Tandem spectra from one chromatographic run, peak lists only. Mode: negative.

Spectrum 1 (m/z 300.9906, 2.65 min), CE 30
87.975 445
96.959 468
248.974 999

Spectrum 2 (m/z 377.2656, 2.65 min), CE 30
123.082 999

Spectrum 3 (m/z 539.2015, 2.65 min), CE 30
302.999 198
304.009 199
385.156 112
481.241 999
481.269 250

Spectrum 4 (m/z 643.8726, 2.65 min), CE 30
504.173 40
531.167 97
532.171 999
536.201 38
564.195 107
576.162 34
608.188 737

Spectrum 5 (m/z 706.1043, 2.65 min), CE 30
94.925 30
96.925 46
144.870 45
446.426 40
531.169 173
532.166 662
550.172 44
564.179 104
564.200 200
608.180 570
608.226 46
644.168 999
656.240 48
656.266 48
670.135 81
706.107 108

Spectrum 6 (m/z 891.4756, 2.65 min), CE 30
871.517 168
891.477 999

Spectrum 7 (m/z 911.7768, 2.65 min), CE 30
531.172 999
607.172 450
607.670 225

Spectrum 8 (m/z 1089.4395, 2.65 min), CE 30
130.888 8
481.253 44
1085.949 15
1089.456 999

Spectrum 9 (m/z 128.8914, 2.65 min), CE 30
128.892 999

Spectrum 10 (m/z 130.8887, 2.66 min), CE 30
130.892 999

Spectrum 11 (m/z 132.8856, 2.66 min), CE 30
97.929 264
132.885 999

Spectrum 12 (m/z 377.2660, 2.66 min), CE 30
167.071 999

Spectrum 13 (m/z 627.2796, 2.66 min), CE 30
559.243 10
591.260 14
627.283 999

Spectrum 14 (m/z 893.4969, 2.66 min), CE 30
379.132 17
627.279 22
627.300 18
833.506 8
857.542 43
890.646 44
893.501 999

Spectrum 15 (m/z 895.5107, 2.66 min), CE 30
859.514 13
859.537 8
893.479 9
893.513 9
895.519 999

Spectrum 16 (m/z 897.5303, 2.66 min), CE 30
633.332 7
861.562 24
897.534 999

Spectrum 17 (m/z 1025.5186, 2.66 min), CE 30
315.189 15
397.129 27
673.333 10
699.346 10
699.372 5
713.348 12
861.520 11
897.522 85
897.561 36
897.603 9
971.506 6
971.525 22
971.555 6
989.496 23
1007.512 6
1007.541 9
1022.272 25
1025.521 999

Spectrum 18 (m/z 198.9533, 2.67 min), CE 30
43.002 999
116.925 732

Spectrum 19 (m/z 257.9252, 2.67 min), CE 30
97.028 999
239.921 785

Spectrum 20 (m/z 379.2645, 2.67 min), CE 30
129.055 999

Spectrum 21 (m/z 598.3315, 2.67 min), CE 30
218.105 85
283.248 138
285.248 50
327.228 999
328.227 37
328.243 47
329.236 193
501.275 83
546.343 937
548.356 179

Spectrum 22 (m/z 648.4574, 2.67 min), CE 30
201.148 154
327.226 14
532.154 52
533.167 26
534.163 254
534.236 18
535.169 12
536.156 29
566.200 54
610.176 41
610.198 78
610.239 12
611.186 25
612.196 72
648.458 999

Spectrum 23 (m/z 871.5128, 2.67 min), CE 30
379.122 16
607.340 36
625.338 16
833.499 19
833.568 19
835.514 28
835.552 31
871.514 999

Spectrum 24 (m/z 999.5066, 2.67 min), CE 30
275.211 7
289.178 12
397.127 12
397.150 13
415.145 14
673.329 25
687.313 11
871.520 40
945.530 48
999.509 999

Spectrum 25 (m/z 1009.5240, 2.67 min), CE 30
681.356 12
955.532 6
973.461 6
973.541 15
999.449 8
999.512 13
999.567 8
1006.313 7
1009.532 999

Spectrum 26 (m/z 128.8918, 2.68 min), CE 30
128.894 999

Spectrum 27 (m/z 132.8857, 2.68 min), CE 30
65.815 999

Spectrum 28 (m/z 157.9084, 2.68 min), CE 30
61.988 999

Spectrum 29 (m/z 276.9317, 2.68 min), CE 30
120.971 273
240.913 385
258.909 999
258.923 666

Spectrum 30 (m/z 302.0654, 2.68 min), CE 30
87.973 999

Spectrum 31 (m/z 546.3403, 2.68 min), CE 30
218.101 165
229.199 92
283.234 77
283.249 85
327.235 485
332.272 55
464.993 44
494.358 974
496.368 113
527.245 999
546.345 95

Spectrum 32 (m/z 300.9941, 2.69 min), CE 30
96.959 780
159.014 999

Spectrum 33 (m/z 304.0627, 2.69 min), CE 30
70.944 999

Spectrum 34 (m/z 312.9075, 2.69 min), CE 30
258.919 999

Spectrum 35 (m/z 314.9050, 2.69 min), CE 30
248.978 999
258.909 226
260.918 455

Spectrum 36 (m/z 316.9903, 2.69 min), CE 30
116.936 999
146.867 498
148.869 125
241.059 159

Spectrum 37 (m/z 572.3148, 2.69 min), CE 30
144.867 173
195.968 201
197.965 67
257.223 462
301.214 999
303.215 250
522.394 548
536.225 333

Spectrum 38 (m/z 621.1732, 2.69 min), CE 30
201.144 395
202.151 178
218.101 32
283.246 202
284.247 147
284.286 37
327.207 39
327.231 217
327.249 59
328.235 514
356.986 330
437.287 137
437.302 68
506.328 49
546.350 77
547.344 926
549.239 51
585.162 53
585.200 999

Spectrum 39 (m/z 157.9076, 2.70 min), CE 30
61.988 999

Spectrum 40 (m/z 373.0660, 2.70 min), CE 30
59.013 94
59.021 63
147.052 198
166.012 999
172.991 322
251.114 194
275.031 68
275.042 135
295.108 140
337.112 524

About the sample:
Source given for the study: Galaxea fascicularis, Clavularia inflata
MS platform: ABI Sciex 6600 TripleTOF
Run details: method: HILIC, negative mode; material: whole coral holobiont; time: 72 h; treatment: heat stress (33 °C); chromatography: HILIC; ACQUITY UPLC BEH Amide (100 x 2.1mm,1.7um)
Dataset: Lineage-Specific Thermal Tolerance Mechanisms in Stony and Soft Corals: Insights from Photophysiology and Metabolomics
